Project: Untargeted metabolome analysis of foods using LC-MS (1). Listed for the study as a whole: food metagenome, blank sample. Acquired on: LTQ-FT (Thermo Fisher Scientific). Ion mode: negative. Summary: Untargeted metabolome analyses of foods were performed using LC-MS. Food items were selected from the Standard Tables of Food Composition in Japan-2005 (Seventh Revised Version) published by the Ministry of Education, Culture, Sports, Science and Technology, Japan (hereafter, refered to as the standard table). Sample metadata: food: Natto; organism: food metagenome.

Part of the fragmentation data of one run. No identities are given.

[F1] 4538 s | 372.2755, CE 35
127.961 (74)
144.099 (2)
146.027 (3)
170.067 (41)
188.023 (8)
243.180 (64)
285.311 (3)
310.323 (8)
327.335 (2)
328.384 (18)
336.317 (5)
341.748 (4)
342.378 (99)
354.250 (100)

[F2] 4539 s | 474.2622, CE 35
196.032 (2)
214.154 (2)
277.329 (42)
278.290 (100)

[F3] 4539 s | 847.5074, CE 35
277.141 (19)
354.440 (17)
372.440 (81)
388.395 (18)
474.250 (68)
477.047 (21)
520.567 (17)
523.102 (20)
612.515 (24)
730.307 (16)
760.466 (14)
765.391 (28)
786.135 (31)
786.904 (19)
802.669 (37)
803.697 (100)
804.721 (19)
810.228 (11)
815.259 (31)
816.589 (25)
817.604 (25)
829.163 (43)

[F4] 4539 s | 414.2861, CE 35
285.392 (5)
313.392 (1)
370.320 (100)
396.318 (2)

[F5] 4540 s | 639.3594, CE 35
235.136 (6)
236.054 (3)
253.099 (3)
397.188 (100)
398.277 (55)
415.244 (15)
416.269 (6)
487.152 (1)
519.490 (2)
520.338 (1)
580.415 (1)
594.380 (2)
595.638 (1)
596.570 (4)
609.862 (2)
621.610 (5)
622.525 (5)

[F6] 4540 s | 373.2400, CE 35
127.987 (69)
128.991 (13)
145.997 (3)
147.164 (1)
169.984 (31)
171.011 (8)
188.051 (10)
189.087 (2)
243.184 (38)
244.181 (27)
310.353 (8)
311.335 (5)
313.089 (1)
328.271 (17)
336.206 (2)
337.371 (6)
342.305 (100)
343.330 (48)
354.269 (45)
355.314 (67)

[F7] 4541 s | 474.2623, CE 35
196.007 (2)
214.162 (1)
277.255 (100)

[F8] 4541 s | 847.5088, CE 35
372.292 (100)
426.488 (26)
474.391 (56)
487.885 (10)
567.824 (62)
603.781 (45)
620.523 (11)
635.500 (22)
675.489 (19)
677.484 (16)
684.651 (9)
742.543 (11)
749.376 (12)
786.399 (69)
787.572 (12)
801.567 (34)
802.584 (60)
803.745 (46)
816.273 (54)
816.962 (11)
817.634 (20)
829.377 (99)

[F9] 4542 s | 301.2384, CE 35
197.241 (2)
213.200 (3)
225.232 (2)
227.216 (40)
237.269 (1)
239.218 (44)
241.263 (5)
255.260 (38)
256.294 (1)
265.304 (5)
281.232 (16)
283.255 (100)
284.747 (3)
285.352 (11)

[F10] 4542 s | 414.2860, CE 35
285.339 (2)
313.377 (2)
370.325 (100)
396.182 (3)

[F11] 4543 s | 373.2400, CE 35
127.928 (100)
129.035 (10)
144.083 (4)
146.085 (3)
169.961 (38)
171.084 (6)
188.064 (8)
189.083 (2)
243.164 (62)
244.251 (22)
285.185 (3)
310.366 (8)
311.249 (2)
327.289 (1)
328.341 (42)
329.387 (14)
336.321 (4)
337.335 (6)
342.292 (100)
343.396 (34)
354.245 (96)
355.293 (55)

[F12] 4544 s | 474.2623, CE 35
196.137 (1)
214.138 (1)
277.275 (100)

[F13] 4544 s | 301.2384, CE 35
209.259 (1)
211.244 (8)
225.254 (1)
227.160 (66)
239.277 (62)
253.187 (1)
257.302 (1)
281.296 (20)
283.283 (100)
285.158 (11)

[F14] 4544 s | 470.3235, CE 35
313.311 (4)
339.280 (5)
439.440 (3)
452.352 (100)

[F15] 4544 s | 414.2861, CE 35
285.303 (2)
313.365 (2)
370.308 (100)
396.340 (1)

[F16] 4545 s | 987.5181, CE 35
462.166 (16)
474.348 (100)
478.306 (11)
479.264 (17)
490.695 (11)
689.663 (16)
743.410 (14)
830.352 (16)
841.727 (30)
891.690 (17)
894.568 (17)
913.726 (25)
924.531 (24)
925.368 (15)
934.010 (22)
943.302 (69)
944.040 (27)
954.416 (25)
957.358 (46)
968.248 (12)
969.057 (21)
969.752 (12)

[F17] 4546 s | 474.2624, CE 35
196.058 (2)
277.242 (100)

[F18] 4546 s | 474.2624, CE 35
196.058 (2)
214.118 (1)
277.267 (100)
278.267 (20)

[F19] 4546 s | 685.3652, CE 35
397.236 (10)
415.314 (3)
639.231 (100)
641.552 (1)

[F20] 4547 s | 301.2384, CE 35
183.166 (3)
197.144 (2)
199.131 (1)
209.255 (2)
225.188 (2)
227.154 (88)
239.230 (93)
241.235 (3)
255.203 (66)
257.188 (2)
281.256 (26)
283.249 (100)
285.202 (8)

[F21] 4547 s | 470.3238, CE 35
313.293 (4)
339.338 (4)
439.471 (2)
440.541 (1)
452.381 (100)

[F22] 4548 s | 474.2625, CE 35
196.156 (2)
214.103 (2)
277.278 (100)
278.256 (24)

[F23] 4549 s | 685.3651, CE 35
397.255 (10)
415.214 (2)
639.259 (100)
640.357 (2)
641.430 (2)

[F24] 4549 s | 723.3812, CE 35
305.158 (1)
397.211 (8)
420.372 (1)
617.706 (1)
635.502 (1)
660.701 (2)
662.474 (3)
677.248 (100)
678.342 (4)
679.751 (3)
687.305 (2)
692.710 (3)
693.672 (1)
700.945 (1)
704.228 (1)
705.231 (3)
713.930 (2)

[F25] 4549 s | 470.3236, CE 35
313.335 (5)
339.291 (4)
439.391 (2)
440.370 (1)
452.371 (100)

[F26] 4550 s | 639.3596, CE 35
235.086 (6)
241.204 (1)
253.114 (4)
261.280 (1)
262.744 (1)
280.224 (2)
305.220 (2)
397.193 (100)
415.297 (20)
434.096 (1)
465.400 (1)
477.420 (3)
518.300 (11)
519.377 (22)
549.511 (1)
565.413 (2)
594.622 (3)
595.582 (2)
620.578 (4)
621.389 (4)

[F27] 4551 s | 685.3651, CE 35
397.193 (11)
415.301 (2)
639.205 (100)
641.367 (2)

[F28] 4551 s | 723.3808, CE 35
397.254 (9)
415.335 (2)
596.202 (1)
606.365 (1)
635.549 (1)
638.281 (1)
662.647 (1)
663.588 (2)
677.347 (100)
678.482 (1)
679.498 (1)
687.217 (2)
692.559 (1)
704.876 (4)

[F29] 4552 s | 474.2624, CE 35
196.049 (2)
214.074 (2)
277.274 (100)
278.270 (27)

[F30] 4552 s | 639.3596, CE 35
235.113 (5)
245.086 (1)
253.134 (3)
279.310 (2)
305.276 (2)
323.146 (1)
397.242 (100)
415.273 (14)
476.371 (5)
477.418 (4)
518.404 (11)
519.391 (12)
594.557 (3)
619.968 (2)
621.061 (3)
621.704 (3)

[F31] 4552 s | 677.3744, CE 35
235.191 (6)
253.114 (2)
279.244 (5)
287.052 (7)
305.222 (6)
397.231 (100)
415.190 (31)
576.422 (3)
577.439 (2)
616.574 (2)
632.616 (4)
633.427 (3)
639.737 (3)
647.469 (2)
658.829 (2)
659.501 (4)

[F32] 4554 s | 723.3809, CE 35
397.198 (9)
415.207 (2)
594.633 (1)
660.573 (1)
677.318 (100)
678.648 (1)
679.489 (2)
692.449 (2)
700.824 (2)
707.459 (1)

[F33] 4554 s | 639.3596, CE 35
234.972 (5)
241.277 (2)
253.151 (3)
279.318 (2)
305.099 (2)
397.237 (100)
415.237 (19)
476.307 (7)
477.356 (8)
518.401 (8)
519.422 (10)
594.507 (3)
620.517 (2)
621.456 (3)

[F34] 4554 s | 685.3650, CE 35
397.201 (8)
398.294 (4)
569.502 (3)
639.221 (100)
640.276 (67)
641.486 (2)
642.548 (1)
650.329 (1)
667.401 (2)
668.473 (2)

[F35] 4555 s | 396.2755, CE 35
295.350 (1)
352.257 (100)

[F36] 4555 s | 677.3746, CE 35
235.287 (4)
253.133 (2)
279.351 (5)
287.227 (5)
305.309 (6)
323.267 (2)
397.191 (100)
398.261 (2)
415.226 (42)
562.301 (1)
573.225 (1)
576.530 (5)
577.335 (1)
616.442 (2)
633.469 (4)
639.191 (1)
640.236 (1)
658.375 (2)
659.441 (5)

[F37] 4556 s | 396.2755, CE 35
295.335 (1)
352.302 (100)

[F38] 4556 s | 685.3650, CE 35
397.279 (8)
415.178 (2)
639.226 (100)
640.218 (31)
641.655 (2)
668.379 (1)

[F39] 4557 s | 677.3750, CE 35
235.106 (8)
253.240 (2)
287.177 (4)
305.143 (4)
361.235 (2)
379.414 (1)
397.180 (100)
398.208 (1)
415.322 (35)
576.561 (5)
577.582 (1)
598.431 (2)
616.577 (2)
619.500 (1)
632.494 (2)
633.480 (3)
634.548 (2)
639.375 (1)
640.534 (1)
658.712 (6)
659.602 (3)

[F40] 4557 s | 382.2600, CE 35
295.331 (2)
302.392 (3)
352.266 (100)
364.391 (2)

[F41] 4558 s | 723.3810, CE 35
397.335 (5)
398.378 (5)
412.210 (2)
415.175 (2)
421.410 (2)
496.447 (2)
553.571 (3)
566.369 (3)
596.577 (2)
617.312 (2)
620.307 (2)
642.693 (3)
663.540 (4)
677.306 (100)
678.279 (68)
679.578 (6)
680.563 (15)
688.305 (3)
693.443 (5)
694.628 (2)
705.249 (4)
706.227 (3)

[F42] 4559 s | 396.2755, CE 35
295.356 (1)
352.294 (100)

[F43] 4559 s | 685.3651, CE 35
397.242 (8)
398.181 (1)
415.201 (1)
639.239 (100)
640.232 (20)
641.596 (1)
642.438 (1)
668.351 (1)

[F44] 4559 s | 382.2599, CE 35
295.289 (2)
302.334 (4)
352.255 (100)
364.323 (2)

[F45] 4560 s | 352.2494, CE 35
110.086 (1)
128.064 (14)
173.166 (1)
176.029 (2)
205.176 (3)
236.155 (4)
252.145 (11)
260.238 (3)
280.211 (2)
283.286 (2)
290.274 (2)
292.348 (1)
306.134 (1)
307.194 (2)
308.335 (15)
315.942 (2)
322.114 (2)
333.187 (3)
334.302 (100)

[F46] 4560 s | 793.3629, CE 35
339.288 (4)
405.121 (7)
435.263 (8)
459.200 (6)
477.270 (22)
499.154 (5)
551.283 (59)
559.377 (5)
569.368 (25)
639.784 (5)
675.313 (5)
714.684 (6)
719.488 (100)
720.419 (5)
728.576 (4)
731.409 (4)
732.470 (16)
748.448 (11)
749.469 (7)
763.804 (5)
774.348 (6)
775.518 (12)

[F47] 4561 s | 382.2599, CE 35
295.335 (2)
352.261 (100)
364.290 (2)

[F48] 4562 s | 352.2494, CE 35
128.020 (33)
179.215 (4)
223.233 (36)
228.257 (3)
252.049 (15)
280.999 (1)
290.327 (3)
309.381 (1)
317.105 (2)
333.210 (1)
334.263 (100)

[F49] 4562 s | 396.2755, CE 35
235.194 (1)
352.321 (100)
353.308 (47)

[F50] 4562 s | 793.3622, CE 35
315.069 (6)
375.152 (3)
435.301 (6)
459.213 (8)
477.177 (15)
495.278 (5)
551.232 (61)
552.418 (4)
569.155 (12)
661.398 (7)
686.578 (3)
706.449 (12)
719.411 (100)
720.456 (6)
732.304 (9)
746.633 (3)
748.469 (9)
749.579 (5)
771.022 (3)
774.606 (5)
775.508 (12)
776.533 (3)

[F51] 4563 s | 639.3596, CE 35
235.194 (5)
279.286 (2)
304.954 (2)
397.245 (100)
398.261 (78)
415.234 (18)
416.107 (6)
476.272 (5)
477.367 (12)
478.286 (10)
519.341 (2)
520.335 (2)
523.420 (7)
580.448 (2)
594.262 (2)
596.482 (7)
604.410 (3)
610.230 (2)
618.732 (5)
621.695 (7)
622.561 (4)
630.979 (2)

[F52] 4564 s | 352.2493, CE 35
113.002 (1)
128.007 (25)
130.032 (1)
179.131 (1)
194.044 (4)
223.185 (45)
236.179 (2)
251.243 (2)
252.199 (16)
264.928 (1)
308.212 (26)
316.212 (2)
333.657 (13)
334.286 (100)
335.345 (5)

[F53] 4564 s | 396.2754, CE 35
235.189 (1)
295.316 (1)
352.322 (100)
353.379 (63)

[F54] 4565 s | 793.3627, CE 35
315.305 (5)
435.286 (5)
459.051 (4)
477.220 (20)
495.219 (4)
521.017 (3)
549.473 (2)
551.151 (41)
569.082 (9)
577.397 (2)
688.534 (3)
701.375 (8)
704.044 (2)
706.395 (3)
714.591 (2)
719.408 (100)
730.968 (2)
732.743 (3)
745.412 (2)
749.198 (12)
774.385 (4)
775.622 (3)

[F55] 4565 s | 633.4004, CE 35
284.927 (6)
352.366 (7)
365.279 (8)
366.778 (10)
419.276 (9)
432.395 (8)
437.504 (58)
449.459 (12)
457.327 (73)
458.749 (9)
471.521 (9)
497.393 (8)
504.291 (15)
511.488 (7)
527.435 (12)
553.784 (7)
565.384 (7)
571.415 (11)
573.530 (7)
589.222 (13)
598.120 (10)
615.393 (100)

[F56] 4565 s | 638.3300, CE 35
279.252 (15)
327.165 (1)
433.282 (1)
476.326 (100)
476.943 (1)
518.442 (4)
548.252 (5)
594.557 (2)
619.680 (1)
620.408 (2)

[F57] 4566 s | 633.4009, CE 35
342.117 (4)
407.501 (7)
409.475 (13)
425.313 (11)
437.372 (62)
453.544 (7)
455.363 (6)
457.463 (100)
467.493 (7)
469.543 (6)
489.357 (8)
497.539 (17)
509.493 (7)
515.426 (7)
527.438 (4)
533.499 (6)
557.458 (11)
567.613 (6)
573.415 (16)
587.379 (4)
615.408 (75)
617.908 (5)

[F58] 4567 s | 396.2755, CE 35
295.338 (1)
352.293 (100)
353.307 (72)

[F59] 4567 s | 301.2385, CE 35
183.115 (1)
209.140 (1)
211.194 (5)
227.251 (67)
239.280 (76)
241.290 (52)
255.236 (53)
257.218 (6)
265.315 (5)
281.338 (14)
283.255 (100)
285.337 (2)

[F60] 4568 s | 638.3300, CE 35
268.160 (1)
279.320 (14)
476.321 (100)
518.447 (4)
548.432 (5)
594.552 (1)
620.315 (2)
